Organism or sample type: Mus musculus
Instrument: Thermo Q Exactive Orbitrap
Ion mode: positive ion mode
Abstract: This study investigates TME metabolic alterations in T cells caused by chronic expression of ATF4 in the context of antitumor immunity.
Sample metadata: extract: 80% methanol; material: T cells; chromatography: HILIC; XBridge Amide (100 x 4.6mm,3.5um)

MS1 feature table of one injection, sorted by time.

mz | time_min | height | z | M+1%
252.144 | 10.18 | 7.1e4 | - | -
176.092 | 10.18 | 6.4e4 | - | -
222.112 | 10.18 | 5.3e4 | - | -
116.082 | 10.18 | 5.3e4 | - | -
148.049 | 10.18 | 4.9e4 | - | -
77.021 | 10.18 | 3.8e4 | - | -
189.087 | 10.18 | 3.7e4 | - | -
174.087 | 10.18 | 3.0e4 | - | -
135.084 | 10.18 | 3.0e4 | - | -
245.186 | 10.18 | 2.9e4 | - | -
103.087 | 10.18 | 2.9e4 | - | -
298.096 | 10.18 | 2.6e4 | - | -
168.092 | 10.18 | 1.9e4 | - | -
102.055 | 10.21 | 4.2e5 | - | -
84.044 | 10.21 | 3.6e5 | - | -
149.057 | 10.21 | 2.3e5 | - | -
308.105 | 10.21 | 1.0e5 | - | -
161.128 | 10.21 | 7.7e4 | - | -
128.082 | 10.21 | 6.7e4 | - | -
186.016 | 10.21 | 6.0e4 | - | -
675.110 | 10.21 | 5.6e4 | 1 | 39
152.047 | 10.21 | 5.6e4 | - | -
131.034 | 10.21 | 5.3e4 | - | -
422.105 | 10.21 | 5.2e4 | - | -
104.082 | 10.21 | 4.6e4 | - | -
111.055 | 10.21 | 4.2e4 | - | -
295.113 | 10.21 | 3.7e4 | - | -
245.113 | 10.21 | 2.9e4 | - | -
180.076 | 10.21 | 2.8e4 | - | -
174.076 | 10.21 | 2.7e4 | - | -
76.021 | 10.21 | 2.7e4 | - | -
371.024 | 10.21 | 2.3e4 | - | -
155.154 | 10.21 | 2.3e4 | - | -
135.080 | 10.21 | 2.2e4 | - | -
131.090 | 10.21 | 2.0e4 | - | -
61.048 | 10.21 | 1.7e4 | - | -
156.077 | 10.24 | 3.3e5 | 1 | 7
183.113 | 10.24 | 6.2e4 | - | -
515.081 | 10.24 | 5.0e4 | - | -
339.077 | 10.24 | 4.9e4 | - | -
381.078 | 10.24 | 4.0e4 | - | -
152.070 | 10.24 | 4.0e4 | - | -
499.108 | 10.24 | 3.9e4 | - | -
691.083 | 10.24 | 2.5e4 | - | -
180.102 | 10.24 | 2.5e4 | - | -
697.091 | 10.24 | 2.4e4 | - | -
212.139 | 10.24 | 2.3e4 | - | -
140.107 | 10.24 | 2.0e4 | - | -
72.044 | 10.27 | 4.3e4 | - | -
188.201 | 10.27 | 2.8e4 | - | -
253.129 | 10.27 | 2.6e4 | - | -
130.123 | 10.27 | 2.3e4 | - | -
186.112 | 10.27 | 2.0e4 | - | -
361.059 | 10.27 | 1.9e4 | - | -
160.116 | 10.27 | 1.6e4 | - | -
89.107 | 10.30 | 2.7e5 | - | -
117.066 | 10.30 | 1.5e5 | - | -
90.058 | 10.30 | 6.9e4 | - | -
175.119 | 10.30 | 3.0e4 | - | -
214.118 | 10.30 | 2.6e4 | - | -
128.071 | 10.35 | 2.3e5 | - | -
160.108 | 10.35 | 1.3e5 | - | -
352.054 | 10.35 | 1.1e5 | - | -
203.114 | 10.35 | 8.0e4 | - | -
118.090 | 10.35 | 4.2e4 | - | -
202.107 | 10.35 | 3.1e4 | - | -
166.093 | 10.35 | 2.8e4 | - | -
201.123 | 10.35 | 2.6e4 | - | -
195.160 | 10.35 | 2.4e4 | - | -
239.223 | 10.35 | 2.0e4 | - | -
269.107 | 10.35 | 1.9e4 | - | -
236.149 | 10.38 | 2.1e5 | - | -
166.053 | 10.38 | 1.8e5 | - | -
231.097 | 10.38 | 5.1e4 | - | -
126.074 | 10.38 | 4.5e4 | - | -
216.097 | 10.38 | 3.0e4 | - | -
393.006 | 10.38 | 2.9e4 | - | -
161.111 | 10.38 | 2.9e4 | - | -
110.060 | 10.38 | 2.9e4 | - | -
195.076 | 10.38 | 2.4e4 | - | -
102.066 | 10.38 | 2.4e4 | - | -
154.061 | 10.38 | 2.1e4 | - | -
278.123 | 10.38 | 2.0e4 | - | -
244.190 | 10.38 | 2.0e4 | - | -
151.096 | 10.41 | 6.7e4 | - | -
120.102 | 10.41 | 6.1e4 | - | -
210.123 | 10.41 | 5.1e4 | - | -
203.102 | 10.41 | 4.0e4 | - | -
259.176 | 10.41 | 3.7e4 | - | -
230.079 | 10.41 | 3.5e4 | - | -
336.087 | 10.41 | 2.8e4 | - | -
204.009 | 10.41 | 2.7e4 | - | -
242.175 | 10.41 | 2.7e4 | - | -
271.165 | 10.41 | 1.9e4 | - | -
171.076 | 10.44 | 4.2e5 | 1 | 8
84.044 | 10.44 | 2.8e5 | - | -
86.060 | 10.44 | 2.1e5 | - | -
87.044 | 10.44 | 1.8e5 | - | -
207.998 | 10.44 | 1.4e5 | - | -
148.071 | 10.44 | 6.9e4 | - | -
